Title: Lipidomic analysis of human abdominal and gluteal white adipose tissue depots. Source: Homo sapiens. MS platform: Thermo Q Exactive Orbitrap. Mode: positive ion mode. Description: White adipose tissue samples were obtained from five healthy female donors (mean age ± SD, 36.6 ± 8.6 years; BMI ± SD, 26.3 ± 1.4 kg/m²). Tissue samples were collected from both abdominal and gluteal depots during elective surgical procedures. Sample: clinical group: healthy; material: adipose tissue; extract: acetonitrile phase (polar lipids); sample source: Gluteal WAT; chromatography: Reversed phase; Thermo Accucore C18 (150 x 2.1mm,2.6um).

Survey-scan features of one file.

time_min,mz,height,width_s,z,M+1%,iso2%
8.77,339.2899,1.7e5,27,-,-,-
8.77,692.8366,8.1e4,200,-,-,-
8.77,530.4420,7.0e4,29,-,-,-
8.77,874.5574,6.4e4,13,-,-,-
8.77,561.1108,5.5e4,37,-,-,-
8.77,719.8556,5.5e4,160,-,-,-
8.77,340.9323,5.2e4,59,-,-,-
8.77,558.8583,5.0e4,40,-,-,-
8.77,283.2273,4.7e4,32,-,-,-
8.82,755.5598,2.4e5,11,-,-,-
8.82,810.5299,1.9e5,16,-,-,-
8.82,698.5007,1.0e5,16,-,-,-
8.82,354.8953,7.9e4,241,-,-,-
8.82,439.8729,4.6e4,29,-,-,-
8.86,742.5629,4.0e5,11,-,-,-
8.86,397.3800,2.9e5,11,-,-,-
8.86,727.5783,6.7e4,11,-,-,-
8.86,408.9201,5.3e4,150,-,-,-
8.91,409.3111,1.7e5,11,-,-,-
8.91,775.5487,8.1e4,13,-,-,-
8.91,511.3782,5.8e4,11,-,-,-
8.91,383.3317,5.5e4,16,-,-,-
8.91,557.4144,4.1e4,13,-,-,-
8.95,481.4740,1.4e5,11,-,-,-
8.95,361.2740,7.2e4,11,-,-,-
8.95,503.4564,6.1e4,11,-,-,-
8.95,289.2744,6.0e4,35,-,-,-
8.95,316.2126,4.7e4,32,-,-,-
8.95,385.2351,4.4e4,24,-,-,-
8.99,677.5608,2.8e5,13,1,45,-
8.99,804.5527,2.7e5,37,-,-,-
8.99,802.5375,2.2e5,16,1,59,-
8.99,351.1001,1.5e5,348,-,-,-
8.99,279.1807,6.2e4,230,-,-,-
8.99,560.8732,5.8e4,21,-,-,-
8.99,284.9108,4.8e4,59,-,-,-
8.99,255.1961,4.2e4,32,-,-,-
9.04,738.5450,1.5e5,19,-,-,-
9.04,702.8652,1.0e5,208,-,-,-
9.04,521.6585,8.2e4,83,-,-,-
